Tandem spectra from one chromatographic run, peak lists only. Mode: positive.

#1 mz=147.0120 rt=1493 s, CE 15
strong (>30%): 75.882 93.885 97.098 102.004 116.113 116.965 128.978 134.102 141.977
medium (5-30%): 114.939 117.138

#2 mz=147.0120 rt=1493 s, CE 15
strong (>30%): 89.647 101.178 102.975 129.003 135.131 136.275 136.474

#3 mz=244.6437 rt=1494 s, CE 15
strong (>30%): 63.043 67.082 82.109 94.077 117.998 121.090 167.878 169.055 174.134 187.841 189.060 190.125 191.055 210.180 224.092 229.161 238.108 241.123

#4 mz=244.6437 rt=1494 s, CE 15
strong (>30%): 117.140 121.065 136.093 156.067 168.103 174.886 189.060 189.110 190.059 191.005 198.096 205.896 220.983 236.096 237.957
medium (5-30%): 224.095

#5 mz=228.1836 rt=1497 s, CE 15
strong (>30%): 56.984 107.083 113.081 169.112 179.880 189.058 210.999 223.262
medium (5-30%): 86.002 98.077 109.092 115.072 117.142 143.076 146.101 150.101 161.085 173.853

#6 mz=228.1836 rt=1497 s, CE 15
strong (>30%): 70.033 91.054 98.874 117.069 126.090 138.060 165.037 189.058 189.141 192.977 204.912 210.916 224.098
medium (5-30%): 126.061 139.098 169.111 193.057 226.148

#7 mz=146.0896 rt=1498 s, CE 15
strong (>30%): 50.049 50.056 77.903 118.973 125.150 128.916 137.881 139.840 144.028
medium (5-30%): 88.871

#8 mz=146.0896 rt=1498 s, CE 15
strong (>30%): 69.616 99.200 106.067 123.116 127.763

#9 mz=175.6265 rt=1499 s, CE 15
strong (>30%): 59.958 61.893 67.039 75.002 76.964 93.919 110.984 117.139 120.094 121.938 130.896 156.072
medium (5-30%): 88.911 121.012 154.013 156.066 163.811

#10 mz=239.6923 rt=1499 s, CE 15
strong (>30%): 58.945 107.086 112.077 117.142 119.126 122.085 136.077 138.132 146.092 178.069 188.110 190.122 193.132 195.115 206.154 220.134 221.170 236.143

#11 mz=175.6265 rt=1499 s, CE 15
strong (>30%): 108.080 143.309 143.392

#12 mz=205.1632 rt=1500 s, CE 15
strong (>30%): 77.040 105.070 121.066 146.089 150.091 164.074
medium (5-30%): 91.055 107.088 117.142 122.062 122.095 143.117 146.084 150.065 155.070 165.145 166.085 178.122

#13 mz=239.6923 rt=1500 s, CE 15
strong (>30%): 79.054 110.059 113.080 121.037 121.066 124.038 131.101 136.077 138.130 139.103 159.094 162.129 182.093 190.120 210.164 216.094 221.167 237.134

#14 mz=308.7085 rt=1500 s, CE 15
strong (>30%): 191.123 218.086 249.161 250.134 266.288 303.171
medium (5-30%): 106.063 109.100 124.096 133.013 148.060 148.110 178.089 181.109 185.026 191.118 254.138 279.177

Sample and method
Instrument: Waters SYNAPT G2-S
